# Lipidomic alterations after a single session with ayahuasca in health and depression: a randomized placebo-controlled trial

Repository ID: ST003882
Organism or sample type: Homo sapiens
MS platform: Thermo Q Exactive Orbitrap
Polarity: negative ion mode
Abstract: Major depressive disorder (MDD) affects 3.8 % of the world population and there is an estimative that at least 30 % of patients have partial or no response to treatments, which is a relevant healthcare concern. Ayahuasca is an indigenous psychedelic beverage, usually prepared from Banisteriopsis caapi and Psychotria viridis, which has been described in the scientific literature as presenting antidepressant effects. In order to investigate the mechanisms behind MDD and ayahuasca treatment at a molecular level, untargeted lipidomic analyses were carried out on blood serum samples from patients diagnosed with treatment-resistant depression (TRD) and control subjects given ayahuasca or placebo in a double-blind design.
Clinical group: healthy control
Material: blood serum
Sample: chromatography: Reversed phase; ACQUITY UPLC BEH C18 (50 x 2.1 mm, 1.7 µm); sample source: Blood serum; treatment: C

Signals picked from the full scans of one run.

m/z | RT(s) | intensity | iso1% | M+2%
403.197 | 575 | 1.1e5 | - | -
140.973 | 575 | 1.1e5 | - | -
135.045 | 576 | 2.4e5 | - | -
132.868 | 576 | 1.9e5 | - | -
300.263 | 576 | 1.6e5 | - | -
405.213 | 576 | 1.5e5 | - | -
403.233 | 576 | 1.3e5 | - | -
325.238 | 576 | 1.3e5 | - | -
579.536 | 576 | 9.9e4 | - | -
183.005 | 576 | 9.8e4 | - | -
892.607 | 577 | 2.5e5 | 49 | -
237.993 | 577 | 2.4e5 | - | -
361.012 | 577 | 1.5e5 | - | -
853.590 | 577 | 1.5e5 | - | -
633.326 | 577 | 1.3e5 | - | -
162.020 | 577 | 1.3e5 | - | -
802.265 | 577 | 1.3e5 | - | -
515.281 | 577 | 1.3e5 | - | -
122.033 | 577 | 1.1e5 | - | -
146.969 | 577 | 9.0e4 | - | -
131.071 | 577 | 8.2e4 | - | -
216.989 | 577 | 1.6e5 | - | -
255.124 | 577 | 1.2e5 | - | -
843.594 | 577 | 1.0e5 | - | -
301.981 | 577 | 9.5e4 | - | -
241.144 | 578 | 1.7e5 | - | -
215.129 | 578 | 1.6e5 | - | -
243.160 | 578 | 1.4e5 | - | -
213.016 | 578 | 1.4e5 | - | -
461.240 | 578 | 1.3e5 | - | -
492.247 | 578 | 1.3e5 | - | -
346.879 | 578 | 1.2e5 | - | -
509.316 | 578 | 1.1e5 | - | -
378.985 | 579 | 1.5e5 | - | -
271.228 | 579 | 1.4e5 | - | -
512.328 | 579 | 1.2e5 | - | -
269.013 | 579 | 1.2e5 | - | -
209.067 | 579 | 1.1e5 | - | -
217.017 | 579 | 1.6e5 | - | -
317.197 | 579 | 1.4e5 | - | -
313.129 | 579 | 1.3e5 | - | -
487.290 | 579 | 1.1e5 | - | -
347.171 | 579 | 9.5e4 | - | -
209.934 | 580 | 8.9e4 | - | -
303.145 | 580 | 8.9e4 | - | -
173.045 | 581 | 1.0e5 | - | -
389.182 | 582 | 1.3e5 | - | -
387.330 | 582 | 1.2e5 | - | -
271.192 | 582 | 1.1e5 | - | -
171.066 | 582 | 1.1e5 | - | -
459.260 | 582 | 1.1e5 | - | -
315.181 | 582 | 9.7e4 | - | -
393.171 | 582 | 8.7e4 | - | -
141.011 | 582 | 3.0e5 | - | -
172.142 | 582 | 2.4e5 | - | -
123.902 | 582 | 1.7e5 | - | -
216.916 | 582 | 1.6e5 | - | -
659.550 | 582 | 1.3e5 | - | -
433.208 | 582 | 1.1e5 | - | -
278.001 | 583 | 1.5e5 | - | -
155.108 | 583 | 1.3e5 | - | -
259.119 | 583 | 1.2e5 | - | -
127.040 | 583 | 1.2e5 | - | -
257.212 | 583 | 9.0e4 | - | -
137.027 | 584 | 3.9e5 | - | -
157.050 | 584 | 1.7e5 | - | -
146.969 | 584 | 1.3e5 | - | -
471.292 | 584 | 1.3e5 | - | -
412.950 | 584 | 1.2e5 | - | -
399.238 | 584 | 9.1e4 | - | -
267.233 | 585 | 1.4e5 | - | -
361.187 | 585 | 1.1e5 | - | -
186.113 | 585 | 1.1e5 | - | -
407.265 | 585 | 9.0e4 | - | -
301.011 | 585 | 1.2e5 | - | -
327.145 | 585 | 1.1e5 | - | -
465.263 | 585 | 1.1e5 | - | -
369.301 | 585 | 1.1e5 | - | -
346.878 | 585 | 1.0e5 | - | -
693.247 | 585 | 1.0e5 | - | -
241.181 | 586 | 1.6e5 | - | -
300.263 | 586 | 1.5e5 | - | -
264.946 | 586 | 1.5e5 | - | -
229.144 | 586 | 1.1e5 | - | -
178.096 | 586 | 1.1e5 | - | -
294.179 | 586 | 9.0e4 | - | -
125.097 | 587 | 1.7e5 | - | -
216.004 | 587 | 1.3e5 | - | -
486.310 | 587 | 1.2e5 | - | -
116.921 | 587 | 1.3e5 | - | -
116.929 | 587 | 1.1e5 | - | -
550.839 | 587 | 1.0e5 | - | -
173.118 | 588 | 1.5e5 | - | -
353.342 | 589 | 2.5e5 | - | -
698.329 | 589 | 1.6e5 | - | -
379.252 | 589 | 1.3e5 | - | -
733.551 | 589 | 1.2e5 | - | -
371.207 | 589 | 1.1e5 | - | -
385.187 | 589 | 8.4e4 | - | -
137.027 | 590 | 3.4e5 | - | -
141.011 | 590 | 2.6e5 | - | -
252.979 | 590 | 1.7e5 | - | -
364.889 | 590 | 1.3e5 | - | -
134.865 | 590 | 1.1e5 | - | -
283.156 | 590 | 8.1e4 | - | -
148.970 | 590 | 1.5e5 | - | -
354.013 | 590 | 1.3e5 | - | -
356.965 | 590 | 1.1e5 | - | -
767.286 | 590 | 1.1e5 | - | -
202.997 | 591 | 1.6e5 | - | -
169.017 | 591 | 1.2e5 | - | -
415.197 | 591 | 1.0e5 | - | -
313.931 | 592 | 3.2e5 | - | -
619.567 | 592 | 1.5e5 | - | -
197.963 | 592 | 1.4e5 | - | -
245.103 | 592 | 1.2e5 | - | -
163.040 | 592 | 1.1e5 | - | -
558.302 | 592 | 2.2e5 | - | -
331.176 | 592 | 1.5e5 | - | -
140.973 | 592 | 1.4e5 | - | -
419.229 | 592 | 1.3e5 | - | -
282.252 | 592 | 1.3e5 | - | -
363.203 | 592 | 1.1e5 | - | -
359.208 | 592 | 1.1e5 | - | -
141.055 | 592 | 7.9e4 | - | -
153.092 | 593 | 1.2e5 | - | -
186.114 | 593 | 1.1e5 | - | -
408.870 | 593 | 1.1e5 | - | -
345.228 | 593 | 1.0e5 | - | -
869.610 | 593 | 9.1e4 | - | -
275.026 | 593 | 9.1e4 | - | -
363.043 | 594 | 1.4e5 | - | -
298.247 | 594 | 1.1e5 | - | -
171.020 | 594 | 1.0e5 | - | -
293.891 | 594 | 1.0e5 | - | -
355.978 | 595 | 1.3e5 | - | -
159.103 | 595 | 1.3e5 | - | -
333.156 | 595 | 1.2e5 | - | -
713.298 | 595 | 1.1e5 | - | -
347.171 | 595 | 1.1e5 | - | -
169.929 | 595 | 4.1e5 | - | -
621.299 | 595 | 2.9e5 | - | -
603.306 | 595 | 1.8e5 | - | -
681.302 | 595 | 1.7e5 | - | -
471.291 | 595 | 1.5e5 | - | -
693.247 | 595 | 1.5e5 | - | -
285.271 | 595 | 1.4e5 | - | -
378.059 | 595 | 1.4e5 | - | -
428.915 | 595 | 1.3e5 | - | -
183.005 | 595 | 1.3e5 | - | -
453.395 | 595 | 1.1e5 | - | -
853.589 | 596 | 2.7e5 | - | -
661.526 | 596 | 2.0e5 | - | -
271.228 | 596 | 1.6e5 | - | -
126.905 | 596 | 1.6e5 | - | -
369.301 | 596 | 1.5e5 | - | -
661.347 | 596 | 1.4e5 | - | -
229.045 | 596 | 1.2e5 | - | -
465.352 | 596 | 1.2e5 | - | -
141.024 | 596 | 1.2e5 | - | -
467.286 | 597 | 2.7e5 | - | -
346.879 | 597 | 1.5e5 | - | -
345.155 | 597 | 1.5e5 | - | -
484.266 | 597 | 1.0e5 | - | -
182.989 | 597 | 9.1e4 | - | -
280.974 | 598 | 1.6e5 | - | -
345.192 | 598 | 1.3e5 | - | -
531.283 | 598 | 1.3e5 | - | -
159.976 | 598 | 1.2e5 | - | -
269.139 | 598 | 9.9e4 | - | -
299.186 | 598 | 1.1e5 | - | -
245.997 | 598 | 1.1e5 | - | -
653.583 | 599 | 2.8e5 | - | -
512.328 | 599 | 1.3e5 | - | -
137.027 | 600 | 3.8e5 | - | -
767.285 | 600 | 2.3e5 | - | -
157.050 | 600 | 1.4e5 | - | -
173.045 | 600 | 1.3e5 | - | -
478.985 | 600 | 1.1e5 | - | -
315.181 | 600 | 1.1e5 | - | -
469.312 | 600 | 1.1e5 | - | -
141.012 | 600 | 2.7e5 | - | -
271.119 | 600 | 2.1e5 | - | -
664.381 | 600 | 1.9e5 | - | -
148.970 | 600 | 1.8e5 | - | -
379.252 | 600 | 1.7e5 | - | -
327.254 | 600 | 1.6e5 | - | -
248.080 | 600 | 1.6e5 | - | -
270.252 | 600 | 9.8e4 | - | -
405.213 | 600 | 9.8e4 | - | -
419.229 | 601 | 1.4e5 | - | -
490.251 | 601 | 1.0e5 | - | -
203.991 | 602 | 2.3e5 | - | -
257.103 | 602 | 2.2e5 | - | -
558.302 | 602 | 9.9e4 | - | -
677.608 | 603 | 1.4e5 | - | -
351.221 | 603 | 1.2e5 | - | -
459.260 | 603 | 1.5e5 | - | -
364.889 | 603 | 1.4e5 | - | -
359.208 | 603 | 1.4e5 | - | -
